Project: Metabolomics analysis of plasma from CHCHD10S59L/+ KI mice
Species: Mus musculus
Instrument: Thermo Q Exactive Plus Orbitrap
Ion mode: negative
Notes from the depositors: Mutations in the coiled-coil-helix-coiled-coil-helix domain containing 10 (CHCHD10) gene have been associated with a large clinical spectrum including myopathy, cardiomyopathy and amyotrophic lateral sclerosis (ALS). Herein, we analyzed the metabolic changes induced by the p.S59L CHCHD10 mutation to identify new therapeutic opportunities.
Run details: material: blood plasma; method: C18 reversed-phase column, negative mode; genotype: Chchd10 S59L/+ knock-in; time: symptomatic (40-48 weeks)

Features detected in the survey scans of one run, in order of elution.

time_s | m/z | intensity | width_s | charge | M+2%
845 | 439.163 | 1.8e5 | 3 | - | -
845 | 592.363 | 5.9e5 | 7 | 1 | 8
845 | 285.208 | 5.1e5 | 3 | 1 | -
846 | 313.239 | 4.1e5 | 3 | 1 | -
846 | 299.223 | 2.9e5 | 3 | 1 | -
847 | 492.327 | 2.2e5 | 3 | - | -
847 | 599.184 | 5.7e5 | 3 | 1 | -
847 | 456.162 | 2.2e5 | 2 | - | -
847 | 729.142 | 2.0e5 | 2 | - | -
847 | 735.159 | 1.7e5 | 2 | - | -
847 | 726.458 | 1.5e5 | 5 | 1 | -
847 | 525.179 | 7.0e5 | 3 | 1 | -
847 | 667.172 | 3.1e5 | 2 | 1 | -
847 | 661.154 | 3.1e5 | 2 | 1 | -
847 | 475.164 | 2.0e5 | 2 | - | -
847 | 822.567 | 1.7e5 | 3 | - | -
847 | 385.192 | 1.6e5 | 3 | - | -
847 | 481.167 | 1.6e5 | 2 | - | -
847 | 677.456 | 8.1e5 | 2 | 1 | 11
847 | 593.167 | 4.3e5 | 3 | 1 | -
847 | 745.444 | 4.0e5 | 2 | 1 | -
847 | 373.239 | 3.3e5 | 3 | 1 | -
847 | 813.431 | 2.2e5 | 2 | 1 | -
847 | 453.180 | 1.8e5 | 3 | - | -
847 | 283.244 | 1.8e5 | 3 | - | -
848 | 655.475 | 7.3e5 | 2 | 1 | 14
848 | 472.156 | 1.5e5 | 1 | 1 | -
848 | 363.211 | 1.5e5 | 3 | - | -
848 | 458.195 | 3.4e5 | 2 | - | -
848 | 457.318 | 2.0e5 | 2 | - | -
848 | 631.474 | 3.7e5 | 2 | - | -
848 | 632.478 | 2.6e5 | 2 | - | -
848 | 432.162 | 1.8e5 | 2 | - | -
848 | 407.248 | 1.6e5 | 12 | - | -
849 | 653.456 | 6.0e5 | 2 | 1 | -
849 | 501.179 | 5.2e5 | 2 | 1 | -
849 | 571.290 | 5.1e5 | 25 | 1 | -
849 | 575.184 | 5.1e5 | 2 | 1 | -
849 | 548.298 | 4.1e5 | 3 | 1 | -
849 | 721.444 | 3.2e5 | 2 | 1 | -
849 | 569.166 | 3.0e5 | 2 | 1 | -
849 | 451.164 | 2.1e5 | 2 | - | -
849 | 643.171 | 1.8e5 | 3 | - | -
849 | 637.154 | 1.8e5 | 2 | - | -
849 | 616.285 | 1.6e5 | 3 | - | -
849 | 490.167 | 1.5e5 | 2 | - | -
849 | 629.456 | 4.7e5 | 2 | 1 | -
849 | 607.475 | 3.3e5 | 2 | 1 | -
849 | 789.431 | 1.4e5 | 2 | - | -
849 | 697.444 | 3.9e5 | 2 | 1 | -
849 | 349.239 | 3.0e5 | 2 | - | -
849 | 765.431 | 1.4e5 | 1 | - | -
849 | 299.260 | 3.1e5 | 3 | 1 | -
850 | 673.443 | 3.7e5 | 2 | 1 | -
850 | 526.352 | 3.0e5 | 14 | - | -
850 | 605.456 | 2.9e5 | 3 | 1 | -
850 | 741.432 | 1.8e5 | 2 | 1 | -
850 | 455.212 | 3.8e5 | 3 | 1 | -
850 | 391.263 | 2.1e5 | 2 | - | -
850 | 325.239 | 8.6e5 | 2 | 1 | -
850 | 419.317 | 6.2e5 | 3 | 1 | -
850 | 635.527 | 2.9e5 | 2 | 1 | -
850 | 658.392 | 2.2e5 | 3 | - | -
850 | 487.139 | 1.4e5 | 5 | - | -
851 | 581.456 | 6.7e5 | 3 | 1 | -
851 | 377.164 | 3.7e5 | 3 | - | -
851 | 644.430 | 2.9e5 | 3 | - | -
851 | 560.478 | 2.3e5 | 2 | - | -
851 | 417.214 | 2.0e5 | 4 | - | -
851 | 785.419 | 3.4e5 | 3 | - | -
851 | 134.894 | 2.6e5 | 2 | - | -
851 | 711.414 | 4.8e5 | 3 | 1 | -
851 | 393.214 | 2.4e5 | 4 | - | -
851 | 661.400 | 2.2e5 | 3 | 1 | -
851 | 131.034 | 1.7e5 | 8 | - | -
851 | 847.389 | 1.5e5 | 4 | - | -
851 | 853.407 | 1.5e5 | 3 | - | -
851 | 643.426 | 6.9e5 | 3 | - | -
851 | 717.432 | 6.1e5 | 3 | 1 | 10
851 | 559.474 | 5.4e5 | 2 | - | -
851 | 410.195 | 5.2e5 | 3 | 1 | -
851 | 779.402 | 2.6e5 | 3 | - | -
851 | 424.156 | 2.1e5 | 5 | - | -
852 | 545.167 | 5.6e5 | 6 | 1 | 8
852 | 395.154 | 1.6e5 | 3 | - | -
852 | 405.180 | 1.5e5 | 4 | - | -
852 | 786.423 | 1.4e5 | 3 | 1 | -
852 | 619.171 | 4.1e5 | 5 | - | -
852 | 597.359 | 2.9e5 | 3 | - | -
852 | 466.167 | 2.6e5 | 4 | 1 | -
852 | 461.202 | 1.6e5 | 6 | - | -
852 | 511.412 | 2.5e5 | 3 | 1 | -
852 | 478.182 | 2.5e5 | 5 | - | -
852 | 429.159 | 1.8e5 | 5 | 1 | -
852 | 687.159 | 2.2e5 | 5 | 1 | -
853 | 331.123 | 1.9e5 | 9 | 1 | -
853 | 598.361 | 1.6e5 | 3 | - | -
853 | 613.154 | 4.6e5 | 6 | 1 | -
853 | 681.142 | 2.4e5 | 4 | 1 | -
853 | 495.152 | 1.4e5 | 5 | - | -
853 | 405.302 | 1.4e5 | 3 | 1 | -
854 | 408.162 | 2.5e5 | 6 | - | -
854 | 749.130 | 2.1e5 | 4 | 1 | -
854 | 429.301 | 1.5e5 | 3 | 1 | -
855 | 246.887 | 1.8e5 | 12 | - | -
855 | 804.577 | 1.5e5 | 13 | - | -
855 | 100.932 | 2.5e5 | 5 | - | -
855 | 114.989 | 2.0e5 | 3 | - | -
855 | 260.917 | 1.6e5 | 10 | - | -
856 | 433.333 | 6.9e5 | 3 | 1 | -
856 | 283.264 | 2.3e5 | 7 | 1 | -
856 | 445.318 | 2.2e5 | 3 | - | -
856 | 146.997 | 2.2e5 | 7 | - | -
856 | 559.311 | 2.7e5 | 2 | 1 | -
856 | 501.320 | 2.1e5 | 3 | 1 | -
856 | 297.280 | 1.7e5 | 3 | - | -
856 | 377.273 | 4.9e5 | 21 | - | -
856 | 403.208 | 1.5e5 | 2 | - | -
856 | 327.255 | 2.6e5 | 3 | 1 | -
857 | 508.877 | 2.9e5 | 10 | - | -
857 | 267.233 | 2.6e5 | 3 | 1 | -
857 | 830.594 | 2.5e5 | 14 | - | -
857 | 410.861 | 1.4e5 | 6 | - | -
857 | 582.882 | 6.1e5 | 10 | 1 | -
857 | 588.899 | 5.9e5 | 11 | - | -
857 | 304.914 | 4.5e5 | 11 | - | -
857 | 650.869 | 3.9e5 | 10 | - | -
857 | 440.890 | 3.4e5 | 10 | - | -
857 | 656.886 | 3.0e5 | 11 | 1 | -
857 | 342.873 | 2.1e5 | 10 | - | -
857 | 724.874 | 1.7e5 | 9 | - | -
857 | 299.920 | 1.6e5 | 11 | - | -
857 | 786.844 | 1.4e5 | 7 | - | -
857 | 718.857 | 2.9e5 | 9 | - | -
857 | 372.902 | 2.7e5 | 11 | - | -
857 | 506.326 | 2.0e5 | 3 | 1 | -
858 | 328.904 | 2.4e5 | 11 | - | -
858 | 644.852 | 1.7e5 | 10 | - | -
858 | 325.239 | 1.6e5 | 3 | - | -
858 | 328.890 | 1.6e5 | 7 | - | -
858 | 145.923 | 3.3e5 | 11 | - | -
858 | 294.954 | 3.1e5 | 11 | - | -
858 | 221.947 | 3.1e5 | 12 | - | -
858 | 396.892 | 2.6e5 | 10 | - | -
858 | 576.865 | 2.6e5 | 10 | - | -
859 | 712.840 | 1.6e5 | 7 | - | -
860 | 192.928 | 3.2e5 | 14 | - | -
860 | 100.925 | 5.0e5 | 13 | - | -
860 | 552.368 | 3.3e5 | 9 | - | -
860 | 100.932 | 2.7e5 | 16 | - | -
860 | 299.223 | 2.3e5 | 5 | 1 | -
860 | 459.208 | 1.5e5 | 2 | - | -
860 | 429.174 | 1.4e5 | 2 | - | -
860 | 397.237 | 5.1e5 | 2 | 1 | -
860 | 465.224 | 3.2e5 | 2 | 1 | -
860 | 142.928 | 1.6e5 | 10 | - | -
862 | 173.926 | 4.1e5 | 9 | - | -
862 | 362.942 | 3.3e5 | 11 | 1 | -
862 | 766.309 | 2.7e5 | 5 | 1 | -
862 | 640.294 | 2.3e5 | 5 | - | -
862 | 313.239 | 1.7e5 | 3 | - | -
862 | 558.334 | 3.0e5 | 8 | 1 | 30
862 | 360.194 | 1.6e5 | 2 | - | -
862 | 772.326 | 6.3e5 | 5 | 1 | -
862 | 571.371 | 2.3e5 | 5 | - | -
862 | 832.608 | 2.2e5 | 13 | - | -
863 | 698.321 | 3.4e5 | 5 | - | -
863 | 834.297 | 1.8e5 | 4 | 1 | -
863 | 508.341 | 3.3e5 | 8 | 1 | -
863 | 840.313 | 2.7e5 | 5 | 1 | -
864 | 146.960 | 4.5e5 | 5 | - | -
864 | 401.310 | 1.5e5 | 18 | - | -
865 | 403.164 | 4.9e5 | 4 | - | -
865 | 369.214 | 2.1e5 | 3 | 1 | -
865 | 527.183 | 8.2e5 | 3 | 1 | -
865 | 589.154 | 4.8e5 | 5 | 1 | -
865 | 595.171 | 4.3e5 | 3 | 1 | -
865 | 400.156 | 3.4e5 | 4 | 1 | -
865 | 601.444 | 2.9e5 | 3 | - | -
865 | 610.392 | 2.8e5 | 2 | 1 | 20
865 | 663.158 | 2.7e5 | 5 | - | -
865 | 799.389 | 1.7e5 | 3 | 1 | -
866 | 669.432 | 3.3e5 | 2 | 1 | -
866 | 353.164 | 3.2e5 | 2 | - | -
866 | 384.162 | 3.1e5 | 7 | - | -
866 | 737.419 | 2.6e5 | 2 | 1 | -
866 | 533.456 | 2.2e5 | 2 | 1 | -
866 | 405.160 | 1.7e5 | 4 | - | -
866 | 594.397 | 1.6e5 | 2 | 1 | -
866 | 805.406 | 1.4e5 | 3 | 1 | -
866 | 521.167 | 6.1e5 | 5 | 1 | -
866 | 663.414 | 2.9e5 | 3 | 1 | -
866 | 731.402 | 2.5e5 | 3 | 1 | -
866 | 441.224 | 2.4e5 | 4 | - | -
866 | 341.270 | 2.2e5 | 3 | 1 | -
866 | 301.239 | 2.0e5 | 3 | 1 | -
866 | 405.174 | 1.5e5 | 3 | 1 | -
866 | 595.427 | 2.8e5 | 3 | - | -
866 | 437.201 | 1.9e5 | 4 | 1 | -
866 | 602.447 | 1.7e5 | 2 | - | -
866 | 112.972 | 1.4e5 | 4 | - | -
866 | 373.237 | 4.5e5 | 3 | - | -
867 | 731.146 | 1.7e5 | 5 | - | -
867 | 114.933 | 7.2e5 | 6 | - | -
867 | 442.167 | 3.9e5 | 5 | 1 | -
867 | 467.242 | 3.2e5 | 2 | 1 | -
867 | 657.142 | 2.4e5 | 5 | - | -
867 | 299.223 | 1.5e5 | 4 | - | -
867 | 725.130 | 2.2e5 | 6 | - | -
867 | 61.987 | 2.0e5 | 23 | - | -
868 | 397.237 | 5.6e5 | 2 | 1 | -
868 | 465.224 | 2.9e5 | 2 | 1 | -
868 | 224.185 | 1.5e5 | 9 | - | -
868 | 443.242 | 4.4e5 | 3 | 1 | -
868 | 90.932 | 2.9e5 | 22 | - | -
869 | 75.007 | 1.6e5 | 8 | - | -
869 | 281.143 | 2.6e5 | 13 | - | -
870 | 772.326 | 4.5e5 | 7 | - | -
870 | 403.307 | 4.1e5 | 3 | 1 | -
870 | 396.892 | 2.5e5 | 7 | - | -
870 | 698.321 | 1.6e5 | 7 | - | -
870 | 830.593 | 2.5e5 | 6 | 1 | -
870 | 802.562 | 2.0e5 | 6 | 1 | -
870 | 840.313 | 1.9e5 | 7 | - | -
870 | 766.309 | 1.7e5 | 4 | - | -
870 | 194.924 | 1.5e5 | 8 | - | -
871 | 588.899 | 5.7e5 | 7 | 1 | -
871 | 508.877 | 2.8e5 | 6 | - | -
871 | 724.874 | 1.7e5 | 6 | - | -
871 | 712.840 | 1.5e5 | 5 | - | -
871 | 372.902 | 2.3e5 | 7 | - | -
871 | 379.922 | 1.7e5 | 6 | 1 | -
871 | 804.577 | 1.5e5 | 7 | - | -
871 | 419.242 | 8.6e5 | 3 | 1 | -
871 | 644.852 | 1.7e5 | 6 | - | -
872 | 173.925 | 3.5e5 | 5 | - | -
872 | 487.230 | 3.0e5 | 3 | 1 | -
872 | 656.886 | 2.9e5 | 7 | - | -
872 | 832.608 | 2.2e5 | 7 | - | -
872 | 555.217 | 1.8e5 | 2 | - | -
872 | 142.928 | 1.6e5 | 5 | - | -
872 | 514.894 | 8.8e5 | 7 | 1 | -
872 | 520.911 | 8.3e5 | 8 | - | -
872 | 114.933 | 7.2e5 | 7 | - | -
872 | 304.914 | 4.2e5 | 7 | - | -
872 | 650.869 | 4.0e5 | 6 | - | -
872 | 498.931 | 3.2e5 | 10 | - | -
872 | 582.882 | 6.6e5 | 6 | - | -
872 | 594.379 | 4.9e5 | 5 | - | -
872 | 226.966 | 4.7e5 | 8 | 1 | -
872 | 145.923 | 3.5e5 | 6 | - | -
872 | 328.904 | 2.7e5 | 5 | - | -
872 | 100.932 | 2.6e5 | 2 | - | -
872 | 718.857 | 2.5e5 | 6 | - | -
872 | 466.331 | 2.1e5 | 4 | - | -
872 | 497.142 | 2.0e5 | 6 | - | -
872 | 75.007 | 1.9e5 | 6 | - | -
872 | 465.305 | 1.8e5 | 7 | - | -
872 | 115.952 | 1.4e5 | 6 | - | -
872 | 339.164 | 1.4e5 | 16 | - | -
872 | 475.328 | 6.9e5 | 2 | 1 | -
872 | 373.237 | 4.1e5 | 3 | 1 | -
872 | 440.890 | 3.3e5 | 6 | 3 | -
872 | 311.935 | 1.5e5 | 7 | - | -
872 | 833.612 | 1.4e5 | 5 | - | -
873 | 362.942 | 3.2e5 | 7 | - | -
873 | 576.865 | 2.2e5 | 6 | 1 | -
873 | 453.272 | 2.5e5 | 2 | 1 | -
873 | 595.382 | 1.5e5 | 6 | - | -
874 | 100.932 | 2.3e5 | 2 | - | -
875 | 410.177 | 3.6e5 | 5 | 1 | -
875 | 857.438 | 1.8e5 | 4 | 1 | -
875 | 547.182 | 7.4e5 | 6 | 1 | -
875 | 783.433 | 2.9e5 | 4 | - | -
875 | 663.427 | 2.5e5 | 3 | 1 | -
875 | 463.217 | 2.3e5 | 5 | - | -
875 | 114.989 | 2.1e5 | 22 | - | -
875 | 621.187 | 5.4e5 | 5 | - | -
875 | 379.180 | 5.2e5 | 3 | - | -
875 | 653.475 | 8.3e5 | 3 | 1 | 11
875 | 585.487 | 6.2e5 | 3 | 1 | 12
875 | 646.428 | 4.8e5 | 2 | 1 | 19
875 | 134.894 | 3.2e5 | 3 | - | -
875 | 115.907 | 2.2e5 | 3 | - | -
876 | 563.505 | 7.3e5 | 2 | 1 | -
876 | 647.458 | 6.0e5 | 3 | 1 | 11
876 | 662.423 | 4.6e5 | 3 | - | -
876 | 789.451 | 3.6e5 | 4 | 1 | 14
876 | 397.169 | 2.7e5 | 3 | 1 | -
876 | 721.463 | 5.8e5 | 3 | 1 | -
876 | 715.446 | 4.6e5 | 4 | 1 | -
876 | 395.229 | 3.1e5 | 5 | - | -
876 | 554.202 | 2.8e5 | 5 | - | -
876 | 622.190 | 1.5e5 | 6 | - | -
876 | 784.437 | 1.5e5 | 5 | - | -
876 | 665.431 | 1.5e5 | 4 | - | -
876 | 497.168 | 1.4e5 | 5 | - | -
877 | 423.253 | 1.5e5 | 3 | 1 | -
877 | 429.180 | 5.8e5 | 5 | 1 | 35
877 | 426.172 | 3.5e5 | 5 | - | -
877 | 468.183 | 3.0e5 | 6 | 1 | -
877 | 751.146 | 2.2e5 | 5 | 1 | -
877 | 757.162 | 2.1e5 | 3 | - | -
877 | 851.420 | 1.8e5 | 4 | - | -
878 | 615.170 | 5.0e5 | 7 | 1 | -
878 | 689.175 | 3.4e5 | 6 | 1 | -
878 | 639.558 | 1.6e5 | 2 | 1 | -
878 | 457.227 | 3.4e5 | 2 | 1 | -
878 | 683.158 | 3.3e5 | 7 | 1 | -
878 | 403.307 | 7.0e5 | 2 | 1 | -
878 | 819.133 | 1.6e5 | 4 | 1 | -
879 | 429.155 | 3.8e5 | 14 | - | -
879 | 704.338 | 3.5e5 | 12 | - | -
879 | 100.932 | 2.7e5 | 6 | - | -
879 | 489.362 | 1.7e5 | 9 | - | -
879 | 75.007 | 1.7e5 | 34 | - | -
879 | 101.923 | 1.5e5 | 5 | - | -
879 | 497.142 | 2.1e5 | 10 | 1 | -
880 | 114.933 | 7.6e5 | 19 | - | -
880 | 295.175 | 4.4e5 | 26 | - | -
880 | 100.925 | 4.5e5 | 11 | - | -
880 | 399.252 | 3.7e5 | 2 | 1 | -
880 | 467.240 | 2.6e5 | 2 | 1 | -
881 | 100.925 | 5.1e5 | 5 | - | -
881 | 772.326 | 1.6e5 | 10 | - | -
882 | 637.354 | 2.7e5 | 12 | - | -
882 | 295.185 | 1.5e5 | 19 | - | -
883 | 115.887 | 1.4e5 | 7 | - | -
883 | 115.907 | 2.4e5 | 1 | - | -
884 | 118.926 | 4.7e5 | 42 | - | -
884 | 410.861 | 1.5e5 | 14 | - | -
885 | 114.989 | 2.1e5 | 16 | - | -
885 | 341.180 | 2.0e5 | 14 | - | -
885 | 377.271 | 5.2e5 | 3 | 1 | -
886 | 173.926 | 3.6e5 | 24 | - | -
886 | 582.379 | 2.6e5 | 12 | - | -
886 | 463.230 | 1.6e5 | 3 | 1 | -
887 | 395.242 | 3.7e5 | 3 | 1 | -
887 | 255.233 | 2.1e5 | 4 | - | -
887 | 404.844 | 1.4e5 | 11 | - | -
887 | 328.904 | 2.7e5 | 25 | - | -
887 | 313.239 | 2.3e5 | 3 | - | -
887 | 100.932 | 2.9e5 | 3 | - | -
888 | 101.923 | 1.6e5 | 6 | - | -
888 | 307.265 | 6.1e5 | 5 | 1 | -
888 | 375.252 | 1.5e5 | 5 | - | -
888 | 443.240 | 1.5e5 | 3 | - | -
890 | 146.960 | 5.6e5 | 46 | - | -
890 | 467.287 | 1.6e5 | 4 | 1 | -
890 | 803.565 | 1.6e5 | 20 | - | -
890 | 102.956 | 5.9e5 | 94 | - | -
891 | 833.612 | 1.8e5 | 22 | - | -
891 | 433.334 | 1.8e5 | 4 | - | -
893 | 463.113 | 2.0e5 | 12 | - | -
893 | 115.952 | 1.4e5 | 6 | - | -
894 | 357.281 | 5.1e5 | 4 | 1 | -
895 | 421.258 | 4.0e5 | 2 | 1 | -
895 | 597.306 | 2.0e5 | 25 | - | -
895 | 489.246 | 1.8e5 | 3 | 1 | -
896 | 104.953 | 2.4e5 | 53 | - | -
896 | 268.869 | 1.5e5 | 26 | - | -
896 | 89.023 | 7.4e5 | 21 | - | -
896 | 786.845 | 3.2e5 | 23 | - | -
896 | 398.887 | 1.4e5 | 20 | - | -
896 | 336.856 | 1.4e5 | 18 | - | -
896 | 780.828 | 1.6e5 | 14 | 1 | -
897 | 114.989 | 1.8e5 | 2 | - | -
897 | 854.832 | 1.4e5 | 15 | - | -
897 | 166.924 | 1.4e5 | 21 | - | -
898 | 114.989 | 1.8e5 | 3 | - | -
898 | 654.306 | 3.0e5 | 17 | - | -
898 | 142.928 | 1.9e5 | 20 | - | -
899 | 792.861 | 1.7e5 | 19 | - | -
900 | 653.303 | 7.3e5 | 21 | - | -
900 | 831.597 | 1.7e5 | 25 | - | -
900 | 464.880 | 1.4e5 | 25 | - | -
900 | 114.933 | 6.9e5 | 18 | - | -
900 | 114.989 | 2.0e5 | 1 | - | -
901 | 832.609 | 3.5e5 | 25 | - | -
901 | 133.923 | 2.3e5 | 47 | - | -
901 | 323.107 | 1.8e5 | 18 | - | -
901 | 260.917 | 1.5e5 | 41 | - | -
902 | 830.593 | 3.6e5 | 25 | - | -
902 | 115.887 | 1.5e5 | 8 | - | -
903 | 333.280 | 2.7e5 | 3 | 1 | -
903 | 157.011 | 1.6e5 | 13 | - | -
903 | 100.932 | 2.9e5 | 41 | - | -
903 | 327.164 | 1.8e5 | 11 | - | -
904 | 753.161 | 2.7e5 | 4 | - | -
904 | 412.193 | 2.4e5 | 3 | 1 | -
904 | 759.178 | 2.3e5 | 4 | - | -
904 | 449.295 | 2.1e5 | 2 | 1 | -
904 | 679.156 | 1.4e5 | 3 | - | -
904 | 419.240 | 7.4e5 | 3 | - | -
904 | 351.252 | 7.1e5 | 3 | - | -
904 | 549.198 | 4.2e5 | 4 | 1 | -
904 | 431.195 | 3.3e5 | 2 | 1 | 42
904 | 223.181 | 7.5e5 | 6 | 1 | -
904 | 413.223 | 6.5e5 | 4 | 1 | -
904 | 623.202 | 3.4e5 | 4 | 1 | -
